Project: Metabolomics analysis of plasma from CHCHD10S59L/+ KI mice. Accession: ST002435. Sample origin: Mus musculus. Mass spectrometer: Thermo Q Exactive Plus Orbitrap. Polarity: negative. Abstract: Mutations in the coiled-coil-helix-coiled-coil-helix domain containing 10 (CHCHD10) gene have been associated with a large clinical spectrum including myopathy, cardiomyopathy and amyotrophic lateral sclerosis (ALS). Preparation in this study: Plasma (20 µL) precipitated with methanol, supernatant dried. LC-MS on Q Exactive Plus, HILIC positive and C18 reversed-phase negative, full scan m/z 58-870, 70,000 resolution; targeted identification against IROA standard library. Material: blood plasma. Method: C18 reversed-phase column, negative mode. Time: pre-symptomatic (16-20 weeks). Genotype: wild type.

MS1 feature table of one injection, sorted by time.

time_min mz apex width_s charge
12.29 249.032 2.4e5 4 -
12.29 713.234 1.9e5 2 -
12.29 229.181 2.4e5 2 -
12.29 134.864 2.2e5 2 -
12.30 570.311 2.5e5 3 -
12.30 293.213 4.8e5 7 -
12.30 514.596 5.9e5 2 -
12.31 291.197 3.2e5 3 -
12.32 298.157 5.4e5 5 -
12.32 512.580 3.6e5 3 -
12.32 585.280 3.1e5 2 -
12.32 544.260 3.0e5 3 -
12.32 517.327 2.5e5 2 -
12.32 79.954 2.0e5 5 -
12.32 514.606 5.5e5 3 -
12.32 179.055 3.3e5 130 -
12.32 110.975 1.9e5 6 -
12.33 100.925 5.2e5 8 -
12.33 118.926 5.1e5 3 -
12.33 511.963 4.9e5 4 -
12.33 612.194 4.9e5 3 -
12.33 357.229 4.3e5 4 -
12.33 544.296 6.3e5 4 -
12.33 97.930 2.9e5 3 -
12.33 128.698 2.6e5 6 -
12.34 613.199 4.1e5 5 -
12.34 84.989 2.4e5 3 -
12.34 295.228 9.0e5 2 -
12.34 315.197 5.2e5 2 -
12.35 585.278 4.3e5 2 -
12.35 662.215 3.9e5 3 -
12.35 145.923 3.6e5 7 -
12.35 131.034 3.0e5 1 -
12.35 119.034 3.0e5 3 -
12.36 578.242 4.8e5 8 -
12.36 478.213 4.2e5 5 -
12.36 256.156 2.9e5 1 -
12.36 158.978 2.9e5 4 -
12.37 719.250 4.1e5 2 -
12.37 668.218 3.2e5 3 -
12.37 145.050 2.4e5 2 -
12.37 100.932 3.0e5 3 -
12.38 315.254 1.4e6 2 1
12.38 241.181 1.0e6 2 -
12.38 393.250 4.0e5 2 -
12.38 132.867 3.8e5 4 -
12.38 712.231 8.3e5 5 -
12.38 173.925 5.5e5 2 -
12.39 342.265 7.1e5 1 -
12.39 585.272 5.5e5 2 -
12.39 514.973 2.9e5 4 -
12.39 337.239 1.3e6 2 -
12.40 631.349 7.2e5 4 -
12.40 136.871 2.8e5 2 -
12.40 285.207 1.4e6 3 -
12.40 513.969 1.1e6 8 -
12.40 519.288 7.1e5 4 -
12.40 526.248 6.0e5 3 -
12.41 61.987 6.1e5 2 -
12.41 311.179 4.4e5 5 -
12.42 529.268 1.3e6 5 -
12.42 170.832 1.2e6 2 -
12.43 172.830 4.2e5 2 -
12.43 515.598 5.8e5 7 -
12.43 269.212 8.7e5 2 -
12.43 498.253 6.5e5 3 -
12.43 514.613 5.3e5 4 -
12.43 128.697 3.9e5 2 -
12.44 117.924 5.6e5 7 -
12.45 514.979 7.9e5 5 -
12.45 128.448 6.1e5 11 -
12.46 645.248 8.4e5 13 -
12.46 500.271 7.9e5 3 -
12.47 542.280 6.4e5 3 -
12.47 200.858 5.0e5 3 -
12.47 136.891 9.3e5 6 -
12.48 515.594 7.1e5 2 -
12.49 168.835 7.0e5 7 -
12.49 498.253 6.4e5 6 -
12.49 311.170 1.3e6 20 -
12.49 114.933 1.0e6 3 -
12.50 551.268 6.5e5 4 -
12.50 519.288 9.8e5 4 -
12.50 279.128 5.4e5 7 -
12.51 371.244 1.2e6 3 -
12.51 337.239 1.1e6 2 -
12.51 145.923 4.8e5 2 -
12.51 311.179 4.7e5 7 -
12.51 133.923 4.7e5 2 -
12.52 117.924 5.1e5 6 -
12.53 544.296 7.5e5 4 -
12.53 619.290 4.8e5 27 -
12.54 513.977 1.3e6 2 -
12.54 61.987 3.8e5 4 -
12.54 224.129 3.1e5 3 -
12.55 161.045 1.4e6 68 -
12.55 256.156 3.5e5 12 -
12.55 514.585 5.7e5 5 -
12.55 556.296 5.4e5 4 -
12.55 719.250 3.8e5 3 -
